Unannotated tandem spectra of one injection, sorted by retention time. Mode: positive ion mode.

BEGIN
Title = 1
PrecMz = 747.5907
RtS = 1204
| mass/charge | intensity [%] |
| :-: | :-: |
| 747.5901 | 100 |
| 351.2143 | 27 |
| 317.2093 | 18 |
| 263.1226 | 6 |
| 319.2267 | 5 |
| 429.3776 | 4 |
| 217.1956 | 4 |
| 451.3539 | 4 |
| 659.5062 | 3 |
| 469.3702 | 3 |
END

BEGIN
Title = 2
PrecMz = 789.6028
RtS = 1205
| mass/charge | intensity [%] |
| :-: | :-: |
| 789.6022 | 100 |
| 393.2251 | 17 |
| 729.5770 | 15 |
| 333.2037 | 11 |
| 631.5078 | 4 |
| 730.5854 | 4 |
| 235.1311 | 4 |
| 629.4901 | 2 |
| 335.2195 | 2 |
| 520.4283 | 2 |
END

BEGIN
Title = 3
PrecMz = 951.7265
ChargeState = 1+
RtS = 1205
| mass/charge | intensity [%] |
| :-: | :-: |
| 951.7282 | 100 |
| 863.6371 | 35 |
| 822.6356 | 27 |
| 821.5933 | 21 |
| 933.7141 | 18 |
| 821.6212 | 14 |
| 839.6390 | 10 |
| 782.6041 | 8 |
| 319.2231 | 7 |
| 698.5067 | 6 |
END

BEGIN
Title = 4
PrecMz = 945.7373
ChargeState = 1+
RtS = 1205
| mass/charge | intensity [%] |
| :-: | :-: |
| 945.7378 | 100 |
| 742.6111 | 14 |
| 461.3597 | 9 |
| 927.7252 | 8 |
| 533.3774 | 6 |
| 324.1525 | 5 |
| 549.3774 | 5 |
| 477.3544 | 5 |
| 465.2856 | 5 |
| 377.2656 | 5 |
END

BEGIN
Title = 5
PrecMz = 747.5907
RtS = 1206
| mass/charge | intensity [%] |
| :-: | :-: |
| 747.5924 | 100 |
| 351.2142 | 15 |
| 317.2093 | 12 |
| 659.5031 | 6 |
| 319.2230 | 5 |
| 333.2039 | 3 |
| 619.4667 | 3 |
| 491.3380 | 3 |
| 191.1020 | 2 |
| 603.4701 | 2 |
END

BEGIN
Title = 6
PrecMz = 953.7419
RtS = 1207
| mass/charge | intensity [%] |
| :-: | :-: |
| 953.7422 | 100 |
| 865.6540 | 18 |
| 824.6510 | 18 |
| 823.6147 | 18 |
| 935.7325 | 17 |
| 936.7305 | 7 |
| 641.5109 | 5 |
| 782.6020 | 4 |
| 825.6531 | 3 |
| 587.3911 | 3 |
END

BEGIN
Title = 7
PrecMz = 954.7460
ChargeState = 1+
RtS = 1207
| mass/charge | intensity [%] |
| :-: | :-: |
| 954.7454 | 100 |
| 936.7347 | 20 |
| 824.6091 | 18 |
| 866.6552 | 17 |
| 825.6524 | 14 |
| 824.6423 | 13 |
| 842.6567 | 8 |
| 865.6489 | 5 |
| 701.5258 | 5 |
| 527.3765 | 4 |
END

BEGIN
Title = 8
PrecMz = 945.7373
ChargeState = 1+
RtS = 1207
| mass/charge | intensity [%] |
| :-: | :-: |
| 945.7388 | 100 |
| 742.6096 | 11 |
| 927.7247 | 9 |
| 353.1571 | 9 |
| 461.3583 | 8 |
| 449.2860 | 6 |
| 240.0615 | 6 |
| 549.3737 | 5 |
| 773.5949 | 5 |
| 755.5803 | 5 |
END

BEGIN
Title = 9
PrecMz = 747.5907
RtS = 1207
| mass/charge | intensity [%] |
| :-: | :-: |
| 747.5917 | 100 |
| 351.2134 | 24 |
| 317.2099 | 11 |
| 319.2226 | 9 |
| 659.5001 | 6 |
| 207.0995 | 3 |
| 205.1201 | 3 |
| 658.4964 | 3 |
| 263.1261 | 2 |
| 429.3730 | 2 |
END

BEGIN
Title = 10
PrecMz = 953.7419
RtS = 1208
| mass/charge | intensity [%] |
| :-: | :-: |
| 953.7424 | 100 |
| 823.6109 | 29 |
| 865.6533 | 20 |
| 824.6498 | 17 |
| 935.7316 | 13 |
| 936.7367 | 6 |
| 841.6526 | 4 |
| 799.6064 | 4 |
| 825.6238 | 4 |
| 825.6520 | 4 |
END

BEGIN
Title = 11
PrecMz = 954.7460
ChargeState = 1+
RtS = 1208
| mass/charge | intensity [%] |
| :-: | :-: |
| 954.7467 | 100 |
| 824.6116 | 13 |
| 866.6550 | 12 |
| 936.7354 | 11 |
| 825.6526 | 11 |
| 824.6398 | 10 |
| 823.6161 | 4 |
| 671.4803 | 3 |
| 588.3988 | 3 |
| 811.6284 | 3 |
END

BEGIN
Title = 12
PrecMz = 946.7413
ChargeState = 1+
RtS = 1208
| mass/charge | intensity [%] |
| :-: | :-: |
| 946.7409 | 100 |
| 461.3566 | 11 |
| 758.5991 | 8 |
| 353.1549 | 8 |
| 743.6126 | 7 |
| 773.5845 | 6 |
| 648.4843 | 6 |
| 817.6183 | 5 |
| 354.1587 | 5 |
| 714.4988 | 5 |
END

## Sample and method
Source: Austrobuxus carunculatus
Preparation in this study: Fruit extracted with ethyl acetate; Agilent 6540 Q-TOF LC-MS/MS, DDA, positive ionisation.
Sample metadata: material: fruit; extract: ethyl acetate; method: Agilent 6540 Q-TOF, DDA, positive mode
Data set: Austrobuxus carunculatus submission
